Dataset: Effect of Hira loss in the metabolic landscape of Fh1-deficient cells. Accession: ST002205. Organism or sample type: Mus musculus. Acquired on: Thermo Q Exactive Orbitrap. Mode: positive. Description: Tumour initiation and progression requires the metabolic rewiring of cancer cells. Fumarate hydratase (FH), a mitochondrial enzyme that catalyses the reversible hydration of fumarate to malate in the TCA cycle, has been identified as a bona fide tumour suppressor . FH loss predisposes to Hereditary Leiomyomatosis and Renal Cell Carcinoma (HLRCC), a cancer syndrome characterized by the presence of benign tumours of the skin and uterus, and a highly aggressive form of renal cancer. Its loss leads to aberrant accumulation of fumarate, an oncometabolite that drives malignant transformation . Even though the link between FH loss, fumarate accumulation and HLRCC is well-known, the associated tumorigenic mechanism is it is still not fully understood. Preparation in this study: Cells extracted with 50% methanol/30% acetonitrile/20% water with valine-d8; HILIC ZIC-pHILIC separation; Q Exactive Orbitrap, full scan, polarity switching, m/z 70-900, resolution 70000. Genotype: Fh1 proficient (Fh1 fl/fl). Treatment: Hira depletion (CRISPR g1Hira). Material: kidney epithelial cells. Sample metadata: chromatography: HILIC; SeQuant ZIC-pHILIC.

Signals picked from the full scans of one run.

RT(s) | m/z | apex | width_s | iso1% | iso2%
670 | 425.044 | 3.5e5 | 34 | - | -
671 | 205.081 | 1.7e6 | 8 | - | -
671 | 276.118 | 5.8e5 | 7 | - | -
671 | 184.009 | 5.5e5 | 9 | - | -
671 | 84.044 | 2.6e5 | 20 | - | -
672 | 397.167 | 9.4e5 | 16 | - | -
672 | 492.160 | 4.9e5 | 13 | - | -
673 | 414.163 | 1.0e6 | 9 | - | -
673 | 279.686 | 7.5e5 | 12 | - | -
673 | 151.097 | 5.4e5 | 6 | - | -
674 | 442.185 | 2.3e6 | 12 | 22 | -
674 | 173.021 | 9.9e5 | 8 | - | -
674 | 582.210 | 9.7e5 | 16 | - | -
674 | 489.114 | 7.6e5 | 8 | - | -
674 | 354.178 | 4.2e5 | 8 | - | -
674 | 157.080 | 2.1e5 | 16 | - | -
676 | 610.231 | 1.2e6 | 16 | - | -
677 | 348.070 | 1.7e6 | 17 | - | -
677 | 531.136 | 1.3e6 | 12 | - | -
677 | 184.043 | 8.2e5 | 6 | - | -
677 | 86.096 | 5.3e5 | 5 | - | -
677 | 342.205 | 4.2e5 | 10 | - | -
677 | 578.273 | 3.9e5 | 6 | - | -
677 | 109.076 | 3.7e5 | 12 | - | -
677 | 262.150 | 3.5e5 | 5 | - | -
677 | 246.079 | 3.1e5 | 9 | - | -
678 | 212.081 | 9.4e5 | 17 | - | -
678 | 232.100 | 4.2e5 | 10 | - | -
679 | 136.062 | 5.0e5 | 25 | - | -
679 | 637.134 | 4.6e5 | 8 | - | -
680 | 559.157 | 2.0e6 | 16 | 26 | -
680 | 445.164 | 2.0e6 | 9 | - | -
680 | 102.128 | 1.4e6 | 69 | - | -
680 | 300.194 | 8.0e5 | 15 | - | -
680 | 235.080 | 7.4e5 | 13 | - | -
680 | 513.138 | 5.5e5 | 27 | - | -
680 | 72.081 | 5.5e5 | 9 | - | -
680 | 126.102 | 4.7e5 | 5 | - | -
680 | 656.251 | 4.5e5 | 7 | - | -
680 | 129.138 | 4.5e5 | 18 | - | -
680 | 179.048 | 4.2e5 | 7 | - | -
680 | 541.160 | 4.0e5 | 8 | - | -
680 | 158.165 | 3.9e5 | 12 | - | -
680 | 168.113 | 3.6e5 | 16 | - | -
680 | 89.107 | 3.5e5 | 21 | - | -
680 | 284.032 | 3.3e5 | 9 | - | -
681 | 267.107 | 1.5e6 | 19 | - | -
681 | 110.071 | 3.9e5 | 14 | - | -
682 | 161.092 | 3.7e5 | 14 | - | -
684 | 144.048 | 1.8e6 | 19 | - | -
684 | 536.165 | 5.4e5 | 14 | - | -
684 | 384.220 | 4.3e5 | 10 | - | -
684 | 190.117 | 3.5e5 | 7 | - | -
684 | 325.042 | 3.2e5 | 7 | - | -
684 | 289.161 | 2.9e5 | 6 | - | -
685 | 330.072 | 6.0e5 | 14 | - | -
685 | 587.247 | 5.0e5 | 16 | - | -
685 | 186.221 | 4.0e5 | 30 | - | -
685 | 102.055 | 3.5e5 | 10 | - | -
685 | 123.074 | 3.3e5 | 10 | - | -
686 | 476.199 | 1.5e6 | 15 | 27 | -
686 | 74.060 | 6.8e5 | 13 | - | -
686 | 275.103 | 4.7e5 | 5 | - | -
686 | 406.202 | 4.1e5 | 14 | - | -
686 | 184.046 | 3.5e5 | 20 | - | -
686 | 139.098 | 3.4e5 | 10 | - | -
686 | 136.087 | 3.3e5 | 6 | - | -
686 | 286.201 | 3.0e5 | 12 | - | -
687 | 157.097 | 5.6e5 | 79 | - | -
687 | 235.092 | 5.1e5 | 6 | - | -
687 | 129.102 | 4.6e5 | 7 | - | -
687 | 125.107 | 3.6e5 | 7 | - | -
687 | 184.009 | 3.4e5 | 7 | - | -
688 | 340.027 | 1.1e6 | 20 | - | -
688 | 276.118 | 1.0e6 | 8 | - | -
688 | 365.206 | 6.3e5 | 35 | - | -
688 | 167.101 | 4.5e5 | 9 | - | -
688 | 187.126 | 3.6e5 | 37 | - | -
688 | 587.749 | 3.2e5 | 12 | - | -
689 | 113.071 | 7.9e5 | 22 | - | -
689 | 138.055 | 7.6e5 | 9 | - | -
689 | 171.149 | 5.4e5 | 17 | - | -
689 | 168.065 | 4.2e5 | 6 | - | -
689 | 519.126 | 3.8e5 | 9 | - | -
689 | 336.180 | 3.7e5 | 20 | - | -
689 | 183.078 | 3.5e5 | 8 | - | -
689 | 140.082 | 3.5e5 | 16 | - | -
689 | 170.057 | 3.0e5 | 23 | - | -
689 | 180.102 | 2.6e5 | 15 | - | -
691 | 74.097 | 1.8e6 | 103 | - | -
691 | 88.076 | 1.6e6 | 10 | - | -
691 | 625.114 | 1.6e6 | 9 | - | -
691 | 144.065 | 7.1e5 | 12 | - | -
691 | 178.122 | 5.3e5 | 19 | - | -
691 | 630.069 | 3.5e5 | 8 | - | -
691 | 170.118 | 3.3e5 | 7 | - | -
692 | 204.087 | 2.7e6 | 10 | - | -
692 | 290.020 | 1.1e6 | 8 | - | -
692 | 423.078 | 9.6e5 | 8 | - | -
692 | 422.035 | 8.4e5 | 10 | - | -
